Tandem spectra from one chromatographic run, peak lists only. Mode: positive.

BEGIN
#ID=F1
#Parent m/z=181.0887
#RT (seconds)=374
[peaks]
(91.0481 19)
(107.0508 100)
(108.0555 23)
(118.9504 20)
(142.0551 24)
(151.0018 16)
(164.0917 19)
END

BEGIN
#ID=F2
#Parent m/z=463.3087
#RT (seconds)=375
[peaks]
(111.0441 15)
(156.0746 16)
(173.1415 10)
(178.1079 10)
(186.0922 16)
(199.0884 12)
(205.0522 14)
(210.1392 11)
(225.1587 13)
(247.8571 9)
(248.8660 12)
(265.8345 9)
(267.1114 12)
(274.0353 10)
(307.2813 14)
(323.3926 12)
(324.0014 13)
(325.0734 11)
(337.1640 30)
(365.1480 11)
(377.1940 20)
(378.1649 10)
(383.1507 11)
(386.3128 12)
(401.1633 11)
(420.2136 11)
(443.7864 11)
(463.3043 100)
END

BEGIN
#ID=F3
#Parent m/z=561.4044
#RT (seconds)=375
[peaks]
(123.0796 86)
(266.1656 71)
(283.1873 80)
(288.9198 75)
(304.1945 90)
(305.1602 80)
(319.2257 69)
(319.7717 73)
(332.1737 67)
(350.4278 82)
(354.7817 78)
(358.1523 88)
(393.2041 84)
(394.2196 84)
(406.7816 71)
(418.2128 98)
(443.2122 75)
(444.1764 80)
(453.1303 100)
(454.1011 90)
(496.1679 67)
(520.2964 75)
(522.7554 88)
(538.0230 71)
(545.8904 80)
(546.6719 69)
(546.8580 80)
(556.8212 67)
END

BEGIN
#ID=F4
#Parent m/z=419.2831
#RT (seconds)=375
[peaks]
(105.0391 31)
(129.8857 35)
(142.0623 28)
(195.2347 28)
(197.9331 41)
(200.1767 29)
(201.1409 44)
(226.0884 35)
(235.9037 34)
(246.1555 38)
(271.1568 35)
(278.1891 40)
(292.1358 28)
(293.1299 100)
(294.1364 28)
(299.7365 34)
(319.1119 46)
(323.2173 40)
(329.2854 37)
(331.0466 50)
(333.0449 34)
(333.1648 52)
(340.2239 42)
(373.2823 31)
(375.6572 40)
(380.1801 50)
(407.2916 32)
(413.1729 29)
END

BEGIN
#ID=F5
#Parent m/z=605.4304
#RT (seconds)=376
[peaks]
(145.0118 16)
(166.9159 11)
(183.0934 15)
(225.2184 14)
(316.0829 12)
(329.1554 12)
(331.2174 13)
(346.2748 12)
(347.1531 11)
(369.1778 14)
(402.8493 21)
(404.6649 17)
(411.1607 10)
(413.0031 18)
(414.8576 15)
(417.9767 16)
(421.0504 17)
(425.2263 14)
(437.2157 11)
(456.9514 16)
(481.5149 11)
(491.0739 10)
(505.6691 17)
(549.4955 10)
(549.7755 14)
(560.0900 10)
(601.8867 13)
(605.4227 100)
END

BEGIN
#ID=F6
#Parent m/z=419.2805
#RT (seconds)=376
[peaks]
(123.1150 28)
(131.0748 31)
(198.1293 20)
(212.1000 25)
(222.0221 19)
(225.1648 22)
(251.0037 22)
(252.8960 30)
(273.0809 7)
(278.8635 19)
(287.0388 16)
(303.0260 29)
(316.8620 22)
(318.1671 34)
(322.8741 30)
(330.1602 16)
(338.2812 8)
(348.1404 14)
(352.6833 22)
(363.0089 29)
(366.2698 18)
(376.3087 16)
(401.2413 32)
(403.2291 11)
(419.2762 100)
END

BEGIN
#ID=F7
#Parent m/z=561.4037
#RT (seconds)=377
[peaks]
(161.0442 16)
(210.0788 10)
(226.8973 13)
(228.9706 11)
(246.8556 13)
(250.1814 10)
(273.1105 12)
(281.1415 11)
(293.7711 7)
(303.1472 8)
(317.1845 8)
(324.1449 11)
(329.8709 12)
(331.2279 10)
(363.1758 15)
(365.2231 14)
(388.2479 9)
(409.4798 12)
(429.9429 11)
(516.6035 11)
(516.8885 7)
(522.4509 8)
(525.0790 6)
(525.2752 5)
(542.2418 6)
(555.0477 5)
(558.8099 9)
(561.3969 100)
END

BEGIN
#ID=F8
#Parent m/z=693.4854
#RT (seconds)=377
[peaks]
(135.0025 96)
(209.0588 100)
(252.8707 93)
(274.2398 63)
(277.9138 69)
(291.9795 61)
(293.0484 70)
(308.8604 61)
(324.2237 61)
(331.2315 65)
(351.1773 67)
(354.3322 61)
(361.8306 76)
(367.2188 85)
(371.1701 80)
(380.8481 76)
(385.2068 98)
(395.8971 76)
(401.1656 61)
(414.9876 91)
(417.0904 65)
(471.8771 78)
(482.7650 67)
(515.8528 93)
(519.9700 63)
(553.1035 74)
(553.3656 74)
(579.4201 78)
END

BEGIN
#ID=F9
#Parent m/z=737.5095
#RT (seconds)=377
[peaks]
(158.9672 17)
(219.2226 14)
(224.9409 24)
(260.9187 15)
(278.1129 14)
(365.1508 31)
(384.1372 23)
(387.1311 19)
(394.7218 20)
(405.1578 14)
(420.0058 24)
(444.2060 23)
(453.8130 18)
(486.0153 14)
(492.7958 24)
(494.3168 14)
(520.8463 23)
(531.2631 14)
(538.7207 22)
(540.6950 23)
(563.0806 23)
(655.5776 24)
(670.4185 19)
(689.4644 19)
(695.4401 14)
(717.1257 18)
(725.3088 20)
(737.5034 100)
END

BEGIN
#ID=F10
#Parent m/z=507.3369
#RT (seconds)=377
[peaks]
(123.0796 17)
(158.0826 17)
(191.0307 18)
(194.0131 18)
(204.0077 16)
(205.0238 30)
(218.0660 19)
(246.0994 22)
(254.2144 18)
(256.9539 21)
(263.0320 18)
(281.1014 22)
(298.0163 21)
(298.1610 21)
(299.8470 18)
(313.2058 21)
(321.9878 18)
(343.0789 19)
(357.1363 15)
(371.1462 15)
(403.1692 21)
(409.1899 18)
(414.8741 30)
(419.1945 26)
(437.1869 21)
(460.1438 16)
(505.3296 47)
(507.3377 100)
END

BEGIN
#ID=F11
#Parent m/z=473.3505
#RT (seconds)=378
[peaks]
(107.9742 64)
(136.0800 75)
(160.1236 76)
(177.1187 78)
(184.1669 63)
(189.0361 66)
(191.0939 60)
(199.0885 60)
(210.1220 100)
(219.1312 67)
(225.1379 61)
(236.9964 64)
(240.1813 67)
(251.9916 90)
(256.0869 70)
(257.8927 78)
(257.9758 57)
(305.1515 70)
(319.2046 64)
(371.1653 66)
(403.2171 60)
(405.1938 63)
(415.1051 58)
(420.1730 67)
(436.7832 58)
(439.2158 78)
(455.9183 60)
(469.0970 57)
END

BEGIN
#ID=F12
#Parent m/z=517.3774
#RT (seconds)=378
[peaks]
(127.0390 69)
(141.9580 78)
(142.8201 69)
(189.0333 69)
(212.8456 65)
(212.9153 91)
(227.8246 59)
(250.0365 65)
(255.8289 74)
(287.2040 67)
(294.8876 74)
(318.2097 100)
(325.1992 72)
(337.8092 93)
(349.1921 61)
(354.2123 61)
(368.7345 65)
(368.8759 85)
(370.9315 70)
(403.2691 70)
(404.1888 83)
(412.0654 76)
(423.3162 56)
(434.7309 65)
(456.3307 96)
(497.3170 57)
(515.3691 85)
(515.4053 76)
END

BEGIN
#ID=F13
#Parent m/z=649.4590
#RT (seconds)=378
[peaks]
(134.1114 100)
(145.0239 79)
(171.0659 77)
(189.8716 54)
(200.9519 63)
(204.1072 55)
(217.0620 45)
(250.0491 68)
(250.1750 96)
(293.1608 77)
(306.8978 54)
(309.9982 54)
(319.9446 70)
(324.2094 57)
(329.2314 70)
(336.8332 57)
(362.3835 59)
(371.2842 82)
(377.2290 70)
(398.0860 61)
(443.1202 77)
(477.8188 54)
(537.7048 82)
(549.3931 71)
(552.4062 73)
(565.3260 66)
(590.7767 54)
(604.6979 71)
END

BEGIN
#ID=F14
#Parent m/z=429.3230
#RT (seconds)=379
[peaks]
(96.1250 49)
(117.0114 26)
(121.0632 82)
(167.0163 9)
(174.0988 68)
(230.1406 49)
(231.2198 79)
(236.8371 100)
(238.1468 63)
(250.9343 30)
(273.1104 46)
(282.1736 63)
(285.1502 40)
(310.1945 75)
(311.3048 61)
(315.1143 51)
(323.2210 70)
(325.3715 77)
(341.2160 70)
(343.0125 75)
(345.8011 44)
(366.1364 40)
(426.8533 18)
END

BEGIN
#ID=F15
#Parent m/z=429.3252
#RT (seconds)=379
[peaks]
(101.9714 80)
(121.0690 100)
(124.9768 65)
(145.0453 80)
(149.0928 72)
(181.0951 93)
(209.1909 63)
(215.9928 96)
(226.1960 59)
(261.1370 96)
(262.1511 70)
(288.9534 78)
(294.1051 91)
(303.8472 74)
(305.1252 72)
(311.1939 85)
(311.2782 74)
(313.2019 91)
(317.1096 52)
(321.2235 57)
(324.1946 78)
(333.2662 87)
(347.9952 76)
(351.2626 85)
(391.7928 80)
(413.3304 87)
(414.8289 78)
(417.6998 80)
END

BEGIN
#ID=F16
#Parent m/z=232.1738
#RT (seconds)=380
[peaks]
(52.0446 27)
(52.0575 26)
(85.0063 23)
(98.9790 24)
(104.0622 22)
(119.0840 24)
(121.0959 21)
(122.0571 25)
(122.9735 24)
(126.0605 21)
(129.0749 27)
(132.0860 21)
(134.9029 20)
(140.0506 29)
(149.1244 31)
(150.0543 24)
(155.0616 21)
(174.0907 28)
(175.0979 27)
(187.1007 21)
(193.0659 20)
(200.1135 27)
(201.1125 26)
(202.1197 69)
(203.1243 21)
(216.1383 100)
(217.1482 46)
(221.8321 21)
END

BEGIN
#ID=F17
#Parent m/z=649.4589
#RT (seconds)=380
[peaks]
(107.0454 57)
(133.9868 52)
(155.0666 61)
(206.0079 77)
(226.1870 68)
(226.9540 44)
(234.8959 36)
(240.8508 43)
(269.1284 53)
(282.9862 52)
(289.0989 45)
(325.2634 42)
(339.1526 40)
(347.2679 48)
(359.2527 52)
(365.1237 45)
(371.1495 75)
(404.9489 68)
(447.2434 100)
(493.0514 39)
(500.9358 48)
(501.0516 47)
(547.7190 44)
(551.3488 65)
(567.1677 38)
(567.3051 49)
(643.5953 39)
(647.3017 47)
END

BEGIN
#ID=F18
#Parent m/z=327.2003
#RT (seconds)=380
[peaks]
(47.0312 37)
(74.1041 35)
(107.0496 36)
(116.0634 100)
(131.0866 100)
(132.0970 35)
(135.0780 64)
(143.0864 37)
(144.0612 36)
(151.1135 46)
(159.0807 38)
(163.1109 47)
(163.1293 35)
(170.1040 38)
(174.1009 35)
(175.1139 35)
(177.0931 38)
(187.1256 38)
(190.1347 35)
(201.1295 41)
(211.0980 40)
(212.1287 38)
(224.1142 40)
(226.1327 35)
(229.1089 43)
(253.0887 35)
(262.9477 40)
(266.1719 36)
END

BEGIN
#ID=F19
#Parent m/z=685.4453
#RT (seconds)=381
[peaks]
(46.9303 57)
(109.0979 66)
(119.0242 58)
(122.0987 66)
(155.0691 100)
(204.9609 57)
(218.1716 58)
(298.7310 58)
(301.1369 57)
(303.1746 61)
(317.0388 55)
(327.0679 58)
(354.2981 69)
(356.8915 56)
(384.1377 55)
(397.0697 64)
(452.0208 55)
(467.7181 55)
(486.2824 61)
(499.1824 57)
(518.3641 65)
(544.8072 60)
(553.2714 57)
(554.3533 56)
(558.2589 62)
(681.4599 66)
(683.2691 58)
(683.8884 57)
END

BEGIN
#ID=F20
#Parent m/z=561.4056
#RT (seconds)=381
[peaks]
(102.1162 72)
(147.0754 100)
(155.0617 60)
(160.1663 74)
(232.9599 67)
(236.1543 63)
(242.9341 65)
(256.9281 79)
(270.9601 61)
(272.8734 70)
(275.1070 84)
(288.1590 68)
(288.9163 67)
(289.1768 88)
(298.0537 93)
(327.1650 79)
(339.1673 63)
(351.1657 81)
(360.1361 70)
(411.1201 82)
(416.8217 75)
(426.0103 79)
(460.3397 84)
(461.0146 63)
(496.0302 75)
(529.0400 61)
(534.5154 88)
(559.3505 86)
END

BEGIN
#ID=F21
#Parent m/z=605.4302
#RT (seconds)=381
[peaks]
(197.1023 60)
(198.9002 60)
(244.0894 57)
(266.9128 100)
(272.9063 67)
(283.0533 53)
(289.9727 48)
(289.9965 47)
(339.1600 50)
(345.2495 76)
(348.0547 60)
(364.7397 57)
(365.1276 62)
(368.8870 55)
(370.9311 48)
(387.1581 60)
(413.9660 78)
(425.2138 55)
(444.8476 59)
(447.3066 45)
(449.4518 57)
(490.1743 64)
(563.4106 43)
(583.1335 50)
(598.3223 41)
(602.2673 52)
(602.4871 86)
(603.3814 64)
END

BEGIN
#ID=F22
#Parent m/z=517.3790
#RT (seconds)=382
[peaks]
(111.1155 100)
(120.8969 60)
(169.9536 55)
(187.0765 66)
(191.1435 73)
(225.0036 66)
(240.8882 67)
(249.0871 51)
(285.1133 57)
(301.3584 55)
(312.1888 52)
(316.9401 69)
(333.2268 81)
(350.2418 58)
(366.1632 54)
(416.9117 84)
(433.1887 73)
(435.3080 48)
(452.0722 72)
(452.2457 60)
(462.0671 60)
(466.2907 79)
(480.5069 60)
(487.3282 64)
(494.0426 57)
(496.9710 58)
(499.3832 51)
(501.5916 49)
END

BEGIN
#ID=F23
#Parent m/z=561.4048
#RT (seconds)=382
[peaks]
(109.0711 7)
(121.0610 12)
(147.0804 12)
(160.9887 11)
(207.2126 8)
(227.0803 13)
(250.9438 8)
(270.2565 13)
(286.9478 10)
(297.0585 13)
(320.9601 9)
(334.2230 12)
(337.2060 8)
(371.1640 13)
(404.2770 13)
(411.1611 9)
(411.3023 14)
(411.6657 11)
(423.0870 15)
(439.8168 6)
(462.1227 10)
(465.1998 11)
(481.2707 9)
(538.6515 12)
(548.9595 14)
(558.1797 8)
(559.3983 9)
(561.3979 100)
END

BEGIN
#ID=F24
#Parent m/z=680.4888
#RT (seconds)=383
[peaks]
(107.9680 42)
(150.0521 39)
(286.8466 32)
(321.1420 38)
(322.2236 42)
(349.1662 35)
(368.8646 35)
(383.1462 36)
(384.1507 42)
(385.1600 34)
(401.2454 34)
(419.1661 37)
(439.2047 65)
(495.2642 77)
(495.2706 76)
(497.2462 71)
(534.8428 34)
(543.0162 36)
(551.3254 90)
(552.3159 65)
(553.3403 34)
(605.4177 32)
(607.3721 42)
(608.3954 100)
(609.3909 33)
(610.5903 38)
(622.0235 35)
(676.7721 35)
END

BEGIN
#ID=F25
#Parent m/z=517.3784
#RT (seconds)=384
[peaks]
(181.0526 100)
(189.0170 54)
(210.0962 46)
(230.1135 64)
(261.9100 27)
(276.8962 66)
(300.8508 42)
(326.9496 47)
(341.7753 41)
(368.3641 56)
(384.2740 64)
(391.1831 58)
(441.1744 37)
(449.0897 66)
(463.1245 34)
(473.1320 70)
(486.1822 54)
(506.3457 63)
(507.1970 61)
(515.4191 56)
END

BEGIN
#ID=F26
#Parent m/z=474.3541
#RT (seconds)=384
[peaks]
(107.9681 64)
(123.0841 77)
(156.0722 50)
(156.9711 81)
(165.0647 61)
(169.0467 67)
(174.0910 50)
(184.8916 59)
(200.1065 47)
(201.9662 69)
(249.8573 56)
(260.0901 53)
(274.0916 45)
(294.9698 52)
(303.1474 50)
(313.3081 62)
(324.9876 73)
(376.0357 47)
(382.8863 48)
(389.2762 48)
(390.4041 100)
(396.2221 58)
(416.1725 62)
(427.2484 62)
(431.3308 53)
(455.3153 55)
(465.1613 77)
(471.3803 77)
END

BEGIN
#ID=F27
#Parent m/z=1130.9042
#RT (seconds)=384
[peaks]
(102.0922 13)
(158.9598 13)
(191.0721 17)
(264.2439 14)
(309.2069 13)
(320.8782 12)
(328.3206 20)
(328.3618 13)
(368.3503 28)
(369.3629 14)
(379.7809 13)
(393.8921 18)
(429.4727 14)
(440.8150 14)
(463.3773 14)
(467.0045 12)
(468.4406 100)
(469.4420 40)
(505.1685 12)
(517.8394 12)
(637.9489 12)
(676.7153 12)
(685.4438 23)
(685.7228 13)
(686.4334 13)
(688.6862 13)
(735.2161 12)
(913.0851 13)
END

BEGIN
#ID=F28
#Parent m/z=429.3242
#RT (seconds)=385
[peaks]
(114.0296 55)
(128.9938 100)
(144.0334 58)
(152.8444 46)
(158.1003 43)
(171.0244 49)
(171.0973 64)
(183.1799 38)
(185.0189 46)
(189.1676 72)
(192.9143 48)
(214.1539 67)
(215.1780 70)
(226.1307 71)
(250.7926 49)
(276.1781 36)
(292.1974 46)
(292.8204 45)
(311.2951 45)
(319.7029 46)
(327.1873 57)
(337.0344 42)
(346.8682 42)
(367.1238 64)
(401.1779 38)
(401.8678 54)
(401.8957 38)
(424.9889 48)
END

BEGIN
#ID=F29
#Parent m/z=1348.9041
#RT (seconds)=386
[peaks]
(624.2894 4)
(685.4335 100)
(686.4360 40)
(687.4440 13)
END

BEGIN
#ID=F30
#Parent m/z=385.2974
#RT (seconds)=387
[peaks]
(103.0496 21)
(125.0081 18)
(156.1144 10)
(184.7886 13)
(192.1795 18)
(207.0464 9)
(217.0825 6)
(223.2693 11)
(239.7373 20)
(241.8405 16)
(266.2242 12)
(267.1537 11)
(271.1208 23)
(272.8605 17)
(279.8414 13)
(281.0680 16)
(285.2274 16)
(295.1781 23)
(316.2069 11)
(317.6809 7)
(376.3095 6)
(381.4231 11)
(383.2755 18)
(385.2917 100)
END

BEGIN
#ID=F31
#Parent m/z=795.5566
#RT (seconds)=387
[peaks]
(101.0571 30)
(156.9486 17)
(158.9596 18)
(237.9594 22)
(290.9295 20)
(309.1992 40)
(315.2308 18)
(323.8116 16)
(336.0045 16)
(391.9547 15)
(419.2107 14)
(429.0766 23)
(501.0255 15)
(503.0992 17)
(526.2882 15)
(534.1017 16)
(542.0656 18)
(579.8752 17)
(654.8030 15)
(668.5129 17)
(684.1284 14)
(685.4188 16)
(685.4486 33)
(687.3754 14)
(702.0530 14)
(722.1978 26)
(755.4005 15)
(795.5504 100)
END

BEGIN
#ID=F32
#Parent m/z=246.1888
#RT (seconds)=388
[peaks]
(100.9700 7)
(119.0655 7)
(132.0244 7)
(159.0675 7)
(161.0794 6)
(168.1033 7)
(174.1252 6)
(174.9559 8)
(176.1082 9)
(189.0879 6)
(189.1180 8)
(189.9867 8)
(190.1296 6)
(200.0725 9)
(200.1128 8)
(201.1155 6)
(204.1213 7)
(214.1214 20)
(215.1355 10)
(216.1373 11)
(217.1532 9)
(222.7580 8)
(227.0621 8)
(230.1535 100)
(231.1609 34)
(232.1617 16)
(233.1636 6)
(246.1858 54)
END

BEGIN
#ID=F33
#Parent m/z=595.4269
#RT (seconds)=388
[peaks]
(138.1423 7)
(172.0851 8)
(177.8291 9)
(221.1687 11)
(222.1525 8)
(244.0553 9)
(249.2345 8)
(251.8429 9)
(252.0546 8)
(257.1611 7)
(258.9484 7)
(294.0472 9)
(307.1556 8)
(309.2026 100)
(310.2089 33)
(310.3100 6)
(311.1590 6)
(315.0858 8)
(322.8631 7)
(328.2100 7)
(357.1511 9)
(366.0067 8)
(369.2083 10)
(383.9107 8)
(388.2555 8)
(416.7772 7)
(509.2603 7)
(530.2677 9)
END

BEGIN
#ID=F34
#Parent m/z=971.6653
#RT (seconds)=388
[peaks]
(151.0067 10)
(174.0147 7)
(175.9550 10)
(275.1302 8)
(309.2078 13)
(310.2083 15)
(313.2127 9)
(374.9631 8)
(412.1662 7)
(433.7145 7)
(451.8687 8)
(492.8794 7)
(506.3630 8)
(546.7323 7)
(546.7881 7)
(558.5601 8)
(600.8226 7)
(610.6782 6)
(616.4363 6)
(624.0075 8)
(629.9703 7)
(685.4331 100)
(685.5679 11)
(686.4378 56)
(687.4414 25)
(688.0379 7)
(862.3411 8)
(964.9128 7)
END

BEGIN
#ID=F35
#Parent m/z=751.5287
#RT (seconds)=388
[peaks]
(155.9627 69)
(177.9937 63)
(276.1876 91)
(279.9745 67)
(298.2463 98)
(301.8351 83)
(312.3116 63)
(315.7999 65)
(325.2385 65)
(329.3937 76)
(342.2055 100)
(358.8193 83)
(370.8047 74)
(390.9937 72)
(407.3277 81)
(410.8419 80)
(477.0878 89)
(492.7998 69)
(499.8098 76)
(527.2883 96)
(580.0522 78)
(619.7367 85)
(631.4398 72)
(640.4086 74)
(641.6735 81)
(652.5231 70)
(680.4526 89)
(702.7490 74)
END

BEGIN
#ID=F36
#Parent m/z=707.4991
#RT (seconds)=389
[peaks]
(234.9268 5)
(254.0527 6)
(365.1624 4)
(383.1278 5)
(396.3369 5)
(396.9056 4)
(438.2030 4)
(439.1879 5)
(440.2070 5)
(451.1418 4)
(483.7015 5)
(495.2665 6)
(496.2375 5)
(496.2748 4)
(539.7007 4)
(543.1508 4)
(573.3711 5)
(608.3989 8)
(611.1856 5)
(622.0981 7)
(636.6777 5)
(661.4445 4)
(663.4280 4)
(671.1713 4)
(682.0638 5)
(685.4726 5)
(705.5859 4)
(707.4904 100)
END

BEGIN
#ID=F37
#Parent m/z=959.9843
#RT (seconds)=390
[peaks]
(178.8473 23)
(188.8912 23)
(192.0830 19)
(200.9464 16)
(218.9311 14)
(295.1852 15)
(296.1640 21)
(297.2405 100)
(298.2477 34)
(299.1823 17)
(300.2366 15)
(385.1796 15)
(420.8507 18)
(431.9345 18)
(448.2675 14)
(485.9584 22)
(494.7419 15)
(500.1575 14)
(520.8056 15)
(538.4022 15)
(685.2121 17)
(685.4340 92)
(686.4487 50)
(686.9741 19)
(812.1136 21)
(823.5539 16)
(853.3650 16)
(957.4292 15)
END

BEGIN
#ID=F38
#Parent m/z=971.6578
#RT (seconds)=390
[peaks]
(108.0860 18)
(158.9648 10)
(161.0190 10)
(297.2095 12)
(305.2614 16)
(308.1509 12)
(309.1492 13)
(309.2047 24)
(310.9803 13)
(311.2506 24)
(351.1290 9)
(439.1367 11)
(515.8394 13)
(518.7365 14)
(537.4052 10)
(552.6779 10)
(594.7601 16)
(652.0765 9)
(663.0134 10)
(685.4348 100)
(685.8947 10)
(686.4388 51)
(687.4452 9)
(691.0020 11)
(703.0611 10)
(710.0125 12)
(962.5845 9)
(967.6175 11)
END

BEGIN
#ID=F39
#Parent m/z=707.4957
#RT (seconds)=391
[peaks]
(67.0961 16)
(95.0160 15)
(133.0946 28)
(181.9938 22)
(220.8878 23)
(259.2341 15)
(280.9180 23)
(331.8912 20)
(358.1527 14)
(367.1846 16)
(379.8934 18)
(381.1202 22)
(382.8940 24)
(383.1511 17)
(424.9723 24)
(439.2063 39)
(495.2631 41)
(496.2614 16)
(551.3203 14)
(607.3759 25)
(609.3959 15)
(663.4593 15)
(667.7776 17)
(671.4343 23)
(690.5782 22)
(704.7455 14)
(705.5065 15)
(707.4912 100)
END

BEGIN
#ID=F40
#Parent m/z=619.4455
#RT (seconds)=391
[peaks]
(138.9273 5)
(249.1405 3)
(282.1369 4)
(324.2382 5)
(333.1070 5)
(356.1404 4)
(358.9592 5)
(359.0610 4)
(361.8913 4)
(391.1791 5)
(396.1903 3)
(436.7751 4)
(437.2417 7)
(486.7748 6)
(493.1273 3)
(495.0961 4)
(501.4713 4)
(533.2285 3)
(551.1769 4)
(558.0388 3)
(559.6431 4)
(566.7895 4)
(567.0170 4)
(592.3696 5)
(597.4375 5)
(599.8383 4)
(600.3453 5)
(619.4402 100)
END

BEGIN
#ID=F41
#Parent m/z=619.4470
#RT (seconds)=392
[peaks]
(135.0974 3)
(147.0780 2)
(173.9886 2)
(227.8698 2)
(229.8027 2)
(246.0090 2)
(272.9955 2)
(305.1962 2)
(348.0515 2)
(363.2177 2)
(369.1552 3)
(390.0934 2)
(396.9355 3)
(398.0147 2)
(398.2173 2)
(423.3368 2)
(437.2339 2)
(438.2225 2)
(445.1421 2)
(446.0075 2)
(477.3710 2)
(481.5590 2)
(489.7125 2)
(540.1354 2)
(591.6432 2)
(603.8860 2)
(611.8992 2)
(619.4384 100)
END

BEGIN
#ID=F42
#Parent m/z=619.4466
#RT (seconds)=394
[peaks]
(118.0925 54)
(147.0973 68)
(224.9379 61)
(233.1881 63)
(249.1374 64)
(264.1403 75)
(269.1158 64)
(273.7523 70)
(288.0276 73)
(301.0303 66)
(309.2104 63)
(312.9312 86)
(346.2455 64)
(351.2109 98)
(355.3408 100)
(388.7894 88)
(397.4868 88)
(400.3608 56)
(417.2450 75)
(440.2509 66)
(471.2765 56)
(488.2161 68)
(510.2629 61)
(515.9976 73)
(535.3492 61)
(543.1553 64)
(551.4105 59)
(617.4628 61)
END

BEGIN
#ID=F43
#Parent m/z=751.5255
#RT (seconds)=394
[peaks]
(94.0639 40)
(177.0922 47)
(189.1264 52)
(248.8955 42)
(249.1468 38)
(257.9088 48)
(295.0894 71)
(297.9511 52)
(301.2237 59)
(349.1625 41)
(359.9818 34)
(361.1836 49)
(361.2516 67)
(401.2135 44)
(442.1322 55)
(525.1248 73)
(599.7260 52)
(605.7802 45)
(613.7812 56)
(655.8223 62)
(685.4271 64)
(685.4709 96)
(686.4332 100)
(687.4227 33)
(693.9295 44)
(698.7823 38)
(699.9508 63)
(730.5768 40)
END

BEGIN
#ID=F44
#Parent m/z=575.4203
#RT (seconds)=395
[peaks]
(117.9367 9)
(155.0716 9)
(157.1755 9)
(216.1275 6)
(244.9423 6)
(278.2189 9)
(292.8880 8)
(324.2557 7)
(329.1879 8)
(340.1064 7)
(346.2007 7)
(352.6705 10)
(362.8646 7)
(369.7822 7)
(374.8629 6)
(393.2046 6)
(395.1804 7)
(399.2661 9)
(402.2024 8)
(427.2973 9)
(433.7187 7)
(441.9184 6)
(472.1925 6)
(478.4756 7)
(532.3827 10)
(537.0586 8)
(573.1750 7)
(575.4139 100)
END

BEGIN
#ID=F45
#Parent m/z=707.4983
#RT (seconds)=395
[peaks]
(189.1098 17)
(200.1457 17)
(307.1208 21)
(340.3157 13)
(348.2145 15)
(370.2186 17)
(378.9936 18)
(383.7860 13)
(385.1636 15)
(429.2908 18)
(439.2046 24)
(440.2046 18)
(445.4230 16)
(458.2115 16)
(465.2981 19)
(470.4080 15)
(495.2738 26)
(498.8003 15)
(607.3590 14)
(607.3961 13)
(619.6327 14)
(640.9326 13)
(643.4141 21)
(663.4347 16)
(663.4926 19)
(669.5113 15)
(705.6644 18)
(707.4926 100)
END

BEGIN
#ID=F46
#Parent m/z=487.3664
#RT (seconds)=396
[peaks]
(106.0983 4)
(107.9659 6)
(128.8987 7)
(190.0196 5)
(195.7829 5)
(217.0590 7)
(238.8690 7)
(240.8355 8)
(248.7980 4)
(250.1308 6)
(251.1391 6)
(287.0757 5)
(301.6968 5)
(303.1332 7)
(305.1568 9)
(311.0713 7)
(317.0602 6)
(319.9373 4)
(320.8172 8)
(365.1429 8)
(366.3686 4)
(383.3533 6)
(435.9764 6)
(441.3203 6)
(475.3115 6)
(479.8218 8)
(484.3665 5)
(487.3610 100)
END

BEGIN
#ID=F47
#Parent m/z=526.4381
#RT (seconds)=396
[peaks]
(133.0325 81)
(133.0807 91)
(177.1106 89)
(197.0437 65)
(203.1244 88)
(204.1384 58)
(217.1851 63)
(239.1582 81)
(250.1780 86)
(251.1359 93)
(260.0320 82)
(278.0662 47)
(286.1423 49)
(289.9356 77)
(323.9046 51)
(328.1127 60)
(334.8088 46)
(339.1345 100)
(339.2335 53)
(347.3756 67)
(354.1747 84)
(365.1277 56)
(369.1548 86)
(376.2746 37)
(390.2385 74)
(402.8053 46)
(421.2097 60)
(491.2018 81)
END

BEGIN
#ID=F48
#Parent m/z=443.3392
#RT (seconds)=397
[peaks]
(64.8956 9)
(172.8587 12)
(184.9833 11)
(190.2006 13)
(190.2281 8)
(199.0883 13)
(230.0558 13)
(230.8172 8)
(241.1629 17)
(241.8588 14)
(253.1489 17)
(259.1052 11)
(261.1113 15)
(264.3017 13)
(264.9492 12)
(303.0672 11)
(344.6654 12)
(352.6854 13)
(353.1938 17)
(354.1857 13)
(354.8152 8)
(355.6855 12)
(361.2360 15)
(383.1856 9)
(394.1205 11)
(404.2084 11)
(440.2044 9)
(443.3353 100)
END

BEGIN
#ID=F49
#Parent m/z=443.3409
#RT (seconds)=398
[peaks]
(94.9867 58)
(128.1157 43)
(128.9596 61)
(139.0139 45)
(151.0629 55)
(158.0950 46)
(167.0315 47)
(173.1362 43)
(184.8832 49)
(202.1582 44)
(224.0133 53)
(224.8660 51)
(225.0630 43)
(226.0016 49)
(262.0538 57)
(264.0405 53)
(275.2754 45)
(280.8076 53)
(296.8078 46)
(316.1677 58)
(325.1414 52)
(352.6713 100)
(352.7101 52)
(353.1677 53)
(353.6680 63)
(357.2074 55)
(369.2350 51)
(405.1774 43)
END

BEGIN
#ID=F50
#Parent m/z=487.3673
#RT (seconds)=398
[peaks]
(164.9699 7)
(181.1032 6)
(191.8621 7)
(198.1235 8)
(215.1454 7)
(230.1343 6)
(237.9470 12)
(260.0127 7)
(261.0149 5)
(302.1497 7)
(305.1462 5)
(312.1427 6)
(314.8208 5)
(324.2700 6)
(329.1877 7)
(359.1736 5)
(362.1634 7)
(393.1848 7)
(410.2046 6)
(439.0652 8)
(442.9606 5)
(446.2844 7)
(469.8382 8)
(476.5227 6)
(484.1386 6)
(485.3524 5)
(485.7690 6)
(487.3630 100)
END

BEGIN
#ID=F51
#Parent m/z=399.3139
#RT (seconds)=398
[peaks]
(44.9248 72)
(135.1227 70)
(145.0981 58)
(154.0620 55)
(198.1291 53)
(215.0404 53)
(217.1029 46)
(232.0586 55)
(248.2080 37)
(249.2847 66)
(278.0529 42)
(279.0926 61)
(282.2234 39)
(283.2609 41)
(285.1902 45)
(296.8661 37)
(346.2154 42)
(353.2013 100)
(394.1601 43)
END

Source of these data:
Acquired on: maXis
Extract: methanol
Dose: 10 µM
Run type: standard
Project: NIH Pharmacologically Active Library
